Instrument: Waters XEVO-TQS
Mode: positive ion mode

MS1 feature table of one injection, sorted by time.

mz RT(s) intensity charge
121.814 320 2.6e6 -
132.503 320 2.6e6 -
133.143 320 2.6e6 -
179.162 320 2.5e6 -
217.181 320 2.5e6 -
128.214 320 2.3e6 -
147.608 320 2.2e6 -
184.091 320 2.1e6 -
173.594 321 3.8e6 -
138.455 321 2.8e6 -
159.321 321 2.7e6 -
206.685 321 2.3e6 -
131.735 321 2.0e6 -
134.615 321 1.9e6 -
132.695 322 2.9e6 -
131.863 322 2.4e6 -
132.759 322 2.3e6 -
177.754 322 2.2e6 -
132.375 322 2.2e6 -
134.935 322 2.0e6 -
194.716 322 1.8e6 -
110.677 322 1.6e6 -
120.214 323 3.7e6 -
288.931 323 3.3e6 -
194.908 323 2.3e6 -
149.464 323 2.3e6 -
203.036 323 2.3e6 -
164.825 323 2.1e6 -
175.770 324 3.2e6 -
190.107 324 3.1e6 -
133.079 324 2.9e6 -
174.234 324 2.7e6 -
138.263 324 2.6e6 -
142.807 324 2.5e6 -
134.807 324 2.2e6 -
122.262 324 2.1e6 -
207.133 324 1.9e6 -
191.579 325 2.1e6 -
142.551 325 2.0e6 -
137.943 326 3.4e6 -
127.574 326 2.7e6 -
195.036 326 2.3e6 -
116.757 327 2.8e6 -
219.294 327 2.3e6 -
134.743 327 2.2e6 -
189.531 327 2.0e6 -
128.022 328 3.0e6 -
127.830 328 2.9e6 -
128.278 328 2.9e6 -
176.026 328 2.6e6 -
202.780 328 2.6e6 -
119.446 328 2.2e6 -
121.750 328 2.0e6 -
142.615 329 3.7e6 -
195.100 330 3.0e6 -
174.298 330 2.9e6 -
133.015 330 2.7e6 -
256.929 330 2.4e6 -
114.837 330 2.2e6 -
288.867 330 2.0e6 -
120.534 330 2.0e6 -
190.043 331 3.7e6 -
696.452 331 3.6e6 -
623.294 331 2.9e6 -
130.262 331 2.8e6 -
128.214 331 2.7e6 -
178.650 331 2.5e6 -
125.014 331 2.4e6 -
147.736 331 2.4e6 -
161.753 331 2.1e6 -
121.686 332 3.6e6 -
137.623 332 3.6e6 -
622.718 332 3.6e6 -
622.590 332 3.5e6 -
623.038 332 3.4e6 -
696.580 332 3.4e6 -
696.708 332 3.1e6 -
695.556 332 3.0e6 -
234.783 332 1.9e6 -
262.881 332 1.7e6 -
189.467 333 3.5e6 -
147.352 333 3.3e6 -
696.900 333 3.3e6 -
256.737 333 3.2e6 -
622.654 333 3.1e6 -
226.526 333 2.8e6 -
132.951 333 2.7e6 -
137.815 333 2.4e6 -
117.013 333 2.4e6 -
124.886 333 2.2e6 -
160.409 334 3.1e6 -
128.150 334 3.0e6 -
137.559 334 2.4e6 -
139.799 334 2.1e6 -
288.611 334 2.1e6 -
288.419 334 2.0e6 -
216.541 335 3.2e6 -
217.245 335 2.7e6 -
137.751 335 2.2e6 -
149.336 336 3.2e6 -
